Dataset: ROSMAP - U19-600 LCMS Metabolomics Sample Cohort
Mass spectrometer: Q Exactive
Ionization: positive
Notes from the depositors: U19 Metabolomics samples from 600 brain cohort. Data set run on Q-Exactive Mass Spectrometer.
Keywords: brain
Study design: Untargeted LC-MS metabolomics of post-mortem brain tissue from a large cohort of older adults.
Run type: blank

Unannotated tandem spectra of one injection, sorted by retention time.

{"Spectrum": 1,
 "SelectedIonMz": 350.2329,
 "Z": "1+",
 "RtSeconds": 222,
 "ions": [[350.230, 100], [90.977, 11], [194.116, 11], [80.949, 4], [178.936, 4], [341.025, 4], [74.097, 4], [97.065, 4], [323.136, 4], [252.844, 3], [101.019, 3], [65.065, 3]]}

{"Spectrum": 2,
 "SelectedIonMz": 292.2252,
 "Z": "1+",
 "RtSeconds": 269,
 "ions": [[292.225, 100], [80.948, 17], [151.112, 13], [275.200, 10], [83.086, 8], [69.070, 7], [71.086, 7], [179.143, 7], [107.086, 7], [91.055, 7], [149.096, 7], [93.070, 6], [177.128, 6], [95.050, 6], [177.102, 6], [219.968, 5], [170.118, 5], [68.950, 5], [72.978, 5], [87.018, 5]]}

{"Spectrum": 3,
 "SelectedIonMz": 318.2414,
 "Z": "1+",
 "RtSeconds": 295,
 "ions": [[318.240, 100], [90.977, 9], [80.948, 7], [69.071, 5], [109.101, 4], [91.887, 4], [107.978, 4], [182.203, 4], [116.841, 3], [50.007, 3]]}

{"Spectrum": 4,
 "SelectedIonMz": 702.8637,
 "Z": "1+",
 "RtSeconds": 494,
 "ions": [[226.951, 100], [158.964, 54], [90.977, 49], [362.926, 10], [140.068, 4], [294.939, 3], [613.906, 3], [176.201, 3], [59.050, 3], [518.116, 3], [345.203, 3], [233.762, 3], [102.012, 2], [51.034, 2], [72.949, 2], [60.042, 2]]}

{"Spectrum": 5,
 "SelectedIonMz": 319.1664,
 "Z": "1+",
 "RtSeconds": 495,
 "ions": [[319.167, 100], [184.889, 59], [90.977, 16], [252.876, 7], [184.980, 3], [213.113, 3], [182.894, 2], [306.193, 2], [76.016, 2], [82.946, 2], [64.978, 2], [174.923, 2], [133.133, 1], [84.054, 1], [107.880, 1]]}

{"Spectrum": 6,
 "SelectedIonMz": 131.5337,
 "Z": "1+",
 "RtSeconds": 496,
 "ions": [[88.005, 100], [89.002, 45], [97.010, 43], [115.964, 43], [98.008, 20], [117.960, 18], [100.014, 5], [116.972, 5], [79.000, 3], [111.021, 3], [90.001, 3], [72.081, 2], [118.967, 2], [112.018, 2]]}

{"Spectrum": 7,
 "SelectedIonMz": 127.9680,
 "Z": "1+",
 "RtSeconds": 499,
 "ions": [[86.007, 100], [111.969, 79], [112.967, 40], [85.007, 19], [98.014, 14], [77.002, 11], [95.012, 9], [84.045, 6], [86.942, 5], [104.952, 3], [58.066, 3], [118.968, 3], [94.013, 3], [86.097, 2], [116.972, 2], [111.092, 2]]}
